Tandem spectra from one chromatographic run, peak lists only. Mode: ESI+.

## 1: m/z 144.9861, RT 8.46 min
strong (>30%): 121.9681 144.9829
medium (5-30%): 104.0458 123.9678 131.9652
weak (<5%): 85.0385 103.0505 103.9591 117.9831

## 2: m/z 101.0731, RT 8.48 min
strong (>30%): 101.0730
weak (<5%): 83.0861

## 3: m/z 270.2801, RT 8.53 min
strong (>30%): 270.2786
medium (5-30%): 126.0258 143.0493 148.0869 149.0700 168.0356 230.1429 268.0650
weak (<5%): 80.9362 242.1348

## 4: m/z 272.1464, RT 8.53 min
strong (>30%): 230.1365 270.2784
medium (5-30%): 85.1009 124.0920 148.0884 149.0721 175.0178 191.0979 227.9614 230.1674

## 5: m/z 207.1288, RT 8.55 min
strong (>30%): 148.0879 165.1129 166.0992
medium (5-30%): 124.0881 130.0305 137.0786 149.0912 165.0834 188.1047 191.0144

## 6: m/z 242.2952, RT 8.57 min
strong (>30%): 82.9446 89.9928 131.0581 161.0996 183.1464 184.8939 199.1010 221.0961 227.0961

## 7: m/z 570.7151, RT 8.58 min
strong (>30%): 81.0103 81.0320 90.9752 107.9651 117.0864 184.8894 233.0290 282.2758 568.5679 570.7150

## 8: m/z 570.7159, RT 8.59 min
strong (>30%): 117.0911 186.1245 570.7199
medium (5-30%): 80.9468 184.8896 215.1545 273.1772 274.6930 369.0400 433.9582

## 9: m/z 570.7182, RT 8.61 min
strong (>30%): 570.7223
medium (5-30%): 117.0891 175.1348 186.1275 215.1509 233.0287 233.1734 436.8674 567.3100 568.5459

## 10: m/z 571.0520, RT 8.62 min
strong (>30%): 571.0546
medium (5-30%): 81.0321 117.0915 157.1019 175.1357 184.8924 186.1229 215.1413 284.8281 304.3312

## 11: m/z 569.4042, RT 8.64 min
strong (>30%): 81.0310 117.0891 186.1242 215.1426
medium (5-30%): 99.1182 157.1048 226.9498 233.1781 300.2890 331.2272

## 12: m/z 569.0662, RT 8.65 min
strong (>30%): 81.0294 117.0923 186.1261 215.1456 244.1563 302.2104 389.2569 567.3787
medium (5-30%): 109.0376 547.6348

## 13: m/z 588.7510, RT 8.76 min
strong (>30%): 216.9199 233.1700 244.1411 267.1792 277.1474 291.2082 388.8403 425.8616 472.7424 588.7515

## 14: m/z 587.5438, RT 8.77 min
strong (>30%): 587.5446
medium (5-30%): 81.0307 117.0880 175.1456 186.1249 215.1453 299.1415 302.2066 346.7885 585.4598

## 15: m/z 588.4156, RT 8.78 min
strong (>30%): 81.0288 117.0894 175.1314 184.8925 186.1239 247.8247 248.1685 357.8721 409.8039 588.4216

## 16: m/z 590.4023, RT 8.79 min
strong (>30%): 587.5541 588.5513 590.3995
medium (5-30%): 81.0313 117.0915 184.8905 233.1623 247.8353 588.4269 588.8910

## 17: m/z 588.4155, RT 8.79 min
strong (>30%): 117.0900 157.1197 184.8914 186.1256 244.1628 247.8263 286.8549 331.2046 331.2301 588.4191

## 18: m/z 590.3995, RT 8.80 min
strong (>30%): 587.5501 590.4013
medium (5-30%): 81.0276 117.0912 186.1286 215.1455 233.1749 244.1662 588.5535
weak (<5%): 99.0790

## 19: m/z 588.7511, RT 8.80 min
strong (>30%): 81.0306 117.0894 184.8910 186.1274 195.9680 214.1383 247.8319 265.7212 267.1693 371.2423

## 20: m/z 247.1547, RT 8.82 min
strong (>30%): 124.0869
medium (5-30%): 125.0866 148.0845 190.0914 206.1404
weak (<5%): 80.9467 108.0668 146.1004 149.0765 189.1202

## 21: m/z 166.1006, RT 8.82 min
strong (>30%): 124.0871 166.0982
medium (5-30%): 148.0881
weak (<5%): 84.0480 123.0776 125.0742 139.0960 148.0594 149.0850 150.0981

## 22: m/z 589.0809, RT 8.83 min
strong (>30%): 587.5491
medium (5-30%): 81.0296 99.0825 117.0894 175.1344 186.1232 215.1428 244.1685 273.1889
weak (<5%): 587.4293

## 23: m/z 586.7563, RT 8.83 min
strong (>30%): 81.0295 117.0897 186.1249
medium (5-30%): 118.0942 215.1449 233.1745 244.1658 273.1877 291.2189 583.4124

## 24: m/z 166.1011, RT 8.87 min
strong (>30%): 124.0870
medium (5-30%): 84.0445 125.0673 125.0918 148.0913
weak (<5%): 83.0600 109.0707 120.0505 139.0856 151.0137

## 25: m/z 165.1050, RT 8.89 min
strong (>30%): 124.0862
medium (5-30%): 83.0594 84.0615 93.0421 106.0690 107.0564 124.0275 124.0580 125.0734 148.0899

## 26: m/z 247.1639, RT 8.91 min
strong (>30%): 124.0865 247.1667
medium (5-30%): 89.0655 123.0903 125.0903 148.0878 165.1205 201.1112
weak (<5%): 87.9781 124.0396

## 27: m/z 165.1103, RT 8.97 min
strong (>30%): 124.0864
medium (5-30%): 84.0475 148.0846
weak (<5%): 83.0586 104.9949 107.0599 120.0861 124.0495 125.0763 131.0484

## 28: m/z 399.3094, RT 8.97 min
strong (>30%): 399.3099
medium (5-30%): 89.0586 90.9763 184.8489 226.9570 259.1223 282.8236 286.7473 302.8069 352.8246

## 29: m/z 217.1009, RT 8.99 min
strong (>30%): 217.1044
medium (5-30%): 82.9442 90.9756 125.0694
weak (<5%): 80.9485 161.0745 173.0573

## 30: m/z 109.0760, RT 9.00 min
strong (>30%): 109.0757
medium (5-30%): 108.0565 108.0817 109.0378

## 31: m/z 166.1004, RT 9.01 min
strong (>30%): 124.0869 166.0971
medium (5-30%): 148.0883
weak (<5%): 84.0416 107.0577 121.0725 125.0686 125.0910 126.0787 150.0632

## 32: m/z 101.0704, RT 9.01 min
strong (>30%): 101.0701
medium (5-30%): 83.0839

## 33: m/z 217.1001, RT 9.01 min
strong (>30%): 80.9483 90.9762 91.9842 158.9615
medium (5-30%): 137.0919 148.0518 148.9360 148.9848 163.0977 190.0674

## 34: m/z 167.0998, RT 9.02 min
strong (>30%): 124.0869
medium (5-30%): 125.0738 167.0996
weak (<5%): 84.0436 126.0749 148.0836 150.0713 151.0151 151.0504 157.8067

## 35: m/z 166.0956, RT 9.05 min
strong (>30%): 124.0874 166.0974
medium (5-30%): 125.0836 148.0848
weak (<5%): 83.0601 107.0587 108.0658 120.0507 149.0882 150.0585

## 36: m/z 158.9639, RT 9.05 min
strong (>30%): 90.9758
medium (5-30%): 90.9577 129.1023
weak (<5%): 135.9596

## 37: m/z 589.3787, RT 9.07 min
strong (>30%): 587.5486
medium (5-30%): 589.3752
weak (<5%): 87.0422 88.0479 99.0800 284.8101 394.2256 423.9737 587.2227 587.4327

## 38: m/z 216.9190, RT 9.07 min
strong (>30%): 80.9492 90.9751
medium (5-30%): 135.0664 173.0871 173.1049

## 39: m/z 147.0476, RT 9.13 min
strong (>30%): 123.9635
medium (5-30%): 104.0439 133.9593 147.0489
weak (<5%): 87.0165 100.9486 121.9611 122.9493 124.9569

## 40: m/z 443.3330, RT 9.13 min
strong (>30%): 443.3369
medium (5-30%): 170.0260 184.8898 185.8996 195.9718 331.9393 371.2259 399.2309 441.1522 441.3564

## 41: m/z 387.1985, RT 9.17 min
strong (>30%): 385.2613 387.1977
medium (5-30%): 80.9461 100.0755 184.8924 216.9244 252.8771 341.1941 385.2197 385.2959

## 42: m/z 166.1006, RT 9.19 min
strong (>30%): 124.0861 166.0983
medium (5-30%): 84.0424 148.0858
weak (<5%): 83.0592 107.0589 123.0918 125.0801 150.0814 156.1912

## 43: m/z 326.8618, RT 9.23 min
strong (>30%): 90.9762 158.9624
medium (5-30%): 87.9762 148.0098 160.9749 216.9168 261.0829 283.1491 286.9881 325.1661

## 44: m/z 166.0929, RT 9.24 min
strong (>30%): 124.0867
medium (5-30%): 84.0447 125.0785 148.0879
weak (<5%): 80.9476 107.0599 108.0055 120.0813 126.0724 149.0834

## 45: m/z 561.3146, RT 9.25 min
strong (>30%): 559.3815 559.5185
medium (5-30%): 90.9761 226.9491 295.8964 299.3093 310.3095 337.1075 558.5032 559.4648

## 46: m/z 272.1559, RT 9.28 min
strong (>30%): 272.1522
medium (5-30%): 95.1194 173.0648 185.1286 230.1382 231.1232 247.0614 255.1502 270.2394 270.2745

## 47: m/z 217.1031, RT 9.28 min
strong (>30%): 217.1069
medium (5-30%): 90.9788 155.0749 175.0927
weak (<5%): 87.9757 124.0839 148.0113 148.9839 188.1011 199.1218

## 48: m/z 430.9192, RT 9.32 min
strong (>30%): 226.9522 429.2907
medium (5-30%): 90.9754 145.9431 158.9649 227.9525 233.0191 235.9677 318.8761 429.1390

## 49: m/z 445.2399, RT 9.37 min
strong (>30%): 443.3366 445.2399
medium (5-30%): 101.0676 103.9984 149.0276 169.0329 183.0649 195.9750 263.9669 399.2356

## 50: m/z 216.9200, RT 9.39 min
strong (>30%): 80.9477 90.9756
medium (5-30%): 108.9879 119.0571 134.0762 145.0758 175.0850 202.0805 215.1126 215.2596

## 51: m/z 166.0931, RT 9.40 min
strong (>30%): 124.0866 166.0969
medium (5-30%): 148.0853
weak (<5%): 80.9474 83.0622 84.0430 124.0500 125.0725 126.0660 126.0906

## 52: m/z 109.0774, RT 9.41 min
strong (>30%): 109.0748
medium (5-30%): 108.0630 108.0800

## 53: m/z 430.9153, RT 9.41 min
strong (>30%): 158.9619 226.9511 429.2798 429.3194
medium (5-30%): 80.9465 90.9775 132.9902 158.9427 230.0888 320.8612

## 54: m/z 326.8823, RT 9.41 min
strong (>30%): 90.9757 158.9645
medium (5-30%): 87.9678 148.0062 174.0011 184.8840 190.0194 191.0110 325.1326 325.1983

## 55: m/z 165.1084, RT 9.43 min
strong (>30%): 124.0864 165.1112
medium (5-30%): 83.0608 107.0622 125.0785 148.0859
weak (<5%): 84.0421 108.0009 124.0456 124.1331

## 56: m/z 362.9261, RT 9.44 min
strong (>30%): 90.9759 158.9623 226.9513
medium (5-30%): 162.9573 216.9286 225.1922 226.9927 295.8898 360.2500 361.1437

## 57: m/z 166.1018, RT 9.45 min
strong (>30%): 124.0860
medium (5-30%): 148.0887
weak (<5%): 81.0057 83.0608 84.0412 85.0387 86.0431 119.9799 125.0697 126.0740

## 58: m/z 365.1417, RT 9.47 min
strong (>30%): 90.9766 158.9645 184.8936 226.9518
medium (5-30%): 90.9210 151.0902 244.1074 249.1762 309.1311 363.1700

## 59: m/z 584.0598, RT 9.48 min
strong (>30%): 81.0319 101.0695 195.9687 263.9564 331.9504 456.2389 535.9148 581.2870 582.3839 584.0592

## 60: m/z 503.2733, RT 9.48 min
strong (>30%): 102.0768 132.9857 152.9683 223.0961 228.9955 233.0247 234.0193 443.3356 457.2822 501.3669

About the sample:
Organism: Homo sapiens
Mass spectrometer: impact
Preparation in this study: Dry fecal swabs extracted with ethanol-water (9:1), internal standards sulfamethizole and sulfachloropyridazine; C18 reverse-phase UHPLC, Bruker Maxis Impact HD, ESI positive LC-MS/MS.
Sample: time: day 2; extract: ethanol-water (9:1); material: feces; clinical group: healthy; method: C18 reverse phase, ESI positive, Maxis Impact HD
Data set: Malawi Legume Study
Repository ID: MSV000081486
